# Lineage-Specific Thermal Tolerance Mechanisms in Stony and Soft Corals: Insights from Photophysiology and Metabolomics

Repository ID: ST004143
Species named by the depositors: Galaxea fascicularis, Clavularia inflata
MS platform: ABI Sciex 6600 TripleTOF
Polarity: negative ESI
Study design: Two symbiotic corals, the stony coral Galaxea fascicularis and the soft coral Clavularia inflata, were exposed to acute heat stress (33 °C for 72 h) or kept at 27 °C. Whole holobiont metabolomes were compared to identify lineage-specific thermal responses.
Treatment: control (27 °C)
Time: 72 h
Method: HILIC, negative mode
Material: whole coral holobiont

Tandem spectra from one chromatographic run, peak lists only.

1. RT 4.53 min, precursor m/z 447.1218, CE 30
59.015;30
161.009;66
289.078;67
365.118;100

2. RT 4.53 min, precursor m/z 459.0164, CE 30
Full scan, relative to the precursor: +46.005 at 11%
115.056;5
136.038;17
159.015;15
214.964;21
217.003;67
301.022;100
317.006;60
414.958;39
415.173;49
415.204;39
415.240;29

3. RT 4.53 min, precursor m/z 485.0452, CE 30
201.028;100
441.251;30

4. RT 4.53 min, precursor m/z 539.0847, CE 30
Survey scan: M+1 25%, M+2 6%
403.055;100

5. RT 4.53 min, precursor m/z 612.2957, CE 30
582.286;52
594.289;38
612.300;100

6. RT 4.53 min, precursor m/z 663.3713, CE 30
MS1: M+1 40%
619.333;18
619.363;4
619.398;27
663.377;100

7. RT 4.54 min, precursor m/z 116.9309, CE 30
99.928;100

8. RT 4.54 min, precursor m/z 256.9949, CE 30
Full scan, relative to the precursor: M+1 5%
59.014;100
156.977;52

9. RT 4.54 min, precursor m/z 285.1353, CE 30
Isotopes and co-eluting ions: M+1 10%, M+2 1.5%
59.015;79
61.989;100
149.117;44
160.088;31
189.104;33

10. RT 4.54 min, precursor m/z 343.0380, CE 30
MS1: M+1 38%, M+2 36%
59.014;38
157.038;10
201.025;100

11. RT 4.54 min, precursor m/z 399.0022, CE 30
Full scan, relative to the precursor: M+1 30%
59.015;47
113.021;18
159.016;28
216.993;65
272.959;100
316.995;49

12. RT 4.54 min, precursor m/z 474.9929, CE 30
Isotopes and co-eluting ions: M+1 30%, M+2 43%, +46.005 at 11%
159.013;10
174.985;14
217.003;28
217.014;9
272.963;10
316.952;11
317.000;100
332.987;32
388.940;21
430.947;22
456.982;22

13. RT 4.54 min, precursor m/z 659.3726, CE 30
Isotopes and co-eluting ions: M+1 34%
61.988;93
641.102;100

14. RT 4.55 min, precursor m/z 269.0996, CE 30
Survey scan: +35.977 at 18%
174.023;100

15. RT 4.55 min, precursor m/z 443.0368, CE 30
159.014;16
217.007;28
285.070;22
301.032;100

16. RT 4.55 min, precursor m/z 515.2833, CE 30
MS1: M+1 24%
455.112;3
455.141;17
471.238;10
471.262;14
485.252;14
485.278;14
515.287;100

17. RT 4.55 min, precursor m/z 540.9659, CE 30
317.002;40
398.985;8
414.969;100

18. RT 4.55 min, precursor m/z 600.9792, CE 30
538.909;98
556.981;100

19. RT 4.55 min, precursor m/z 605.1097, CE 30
436.274;100

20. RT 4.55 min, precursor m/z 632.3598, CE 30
488.254;100

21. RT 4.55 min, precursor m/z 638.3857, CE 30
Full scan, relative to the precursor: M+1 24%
638.372;57
638.398;100

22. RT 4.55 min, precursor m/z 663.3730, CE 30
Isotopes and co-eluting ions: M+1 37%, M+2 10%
619.337;100

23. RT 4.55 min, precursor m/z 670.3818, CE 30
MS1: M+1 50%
626.353;97
670.389;100

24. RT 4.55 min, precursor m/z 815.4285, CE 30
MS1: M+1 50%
397.139;19
559.176;23
559.192;54
577.185;6
815.426;100

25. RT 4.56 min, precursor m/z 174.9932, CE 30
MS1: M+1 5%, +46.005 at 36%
59.015;100
68.998;2
83.934;1
114.971;8
131.005;4

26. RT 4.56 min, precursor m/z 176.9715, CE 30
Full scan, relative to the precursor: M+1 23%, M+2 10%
59.015;100
60.021;8
61.021;14
114.971;34

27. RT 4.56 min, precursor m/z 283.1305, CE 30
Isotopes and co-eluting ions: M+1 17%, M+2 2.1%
58.009;3
59.015;25
61.990;49
71.018;3
88.039;3
94.068;2
98.024;3
107.061;4
122.096;7
123.062;2
134.058;7
144.072;5
147.094;7
149.110;43
150.056;12
154.016;14
154.024;3
156.064;11
156.073;2
157.036;17
159.052;4
159.092;45
161.090;13
161.109;6
162.081;3
162.088;10
166.112;4
171.094;16
177.066;11
177.104;4
178.078;7
189.104;100
193.100;11
195.079;12
201.030;13
205.097;1

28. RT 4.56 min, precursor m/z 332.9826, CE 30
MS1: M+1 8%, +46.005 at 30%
59.014;30
131.007;16
173.013;24
174.992;89
208.046;7
216.998;38
217.013;48
254.947;37
258.917;15
272.958;100
296.959;32

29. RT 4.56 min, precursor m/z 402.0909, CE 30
61.988;100

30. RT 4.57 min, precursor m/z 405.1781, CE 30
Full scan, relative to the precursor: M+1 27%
83.028;12
113.034;10
164.078;3
170.094;7
177.110;14
217.133;24
227.122;12
234.126;16
261.122;100
274.163;4
405.172;89

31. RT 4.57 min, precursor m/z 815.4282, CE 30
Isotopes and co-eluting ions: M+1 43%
539.279;10
559.183;99
577.187;31
653.381;11
815.432;100

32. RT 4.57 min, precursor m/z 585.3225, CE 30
326.187;1
465.083;7
495.126;4
497.210;9
498.987;16
541.304;4
541.360;14
555.317;100
567.322;6
585.328;39

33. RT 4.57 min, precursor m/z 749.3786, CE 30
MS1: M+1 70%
130.087;2
148.050;2
687.367;2
705.356;37
749.373;100

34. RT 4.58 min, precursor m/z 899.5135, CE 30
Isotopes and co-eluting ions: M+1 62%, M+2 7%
839.365;1
839.396;6
839.427;2
899.518;100

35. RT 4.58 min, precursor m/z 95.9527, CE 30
77.969;100
79.954;45
79.961;68

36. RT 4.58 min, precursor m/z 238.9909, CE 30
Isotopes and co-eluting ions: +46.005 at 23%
59.015;66
71.015;6
116.968;100
160.957;68
160.974;9

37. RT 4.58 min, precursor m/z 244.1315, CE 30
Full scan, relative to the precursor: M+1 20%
61.989;100

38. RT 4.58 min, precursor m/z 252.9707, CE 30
61.991;35
174.937;100

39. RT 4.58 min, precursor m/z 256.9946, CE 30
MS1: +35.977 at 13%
59.015;100
131.008;75
174.997;57
178.978;29

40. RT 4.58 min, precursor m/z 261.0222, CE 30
87.055;100
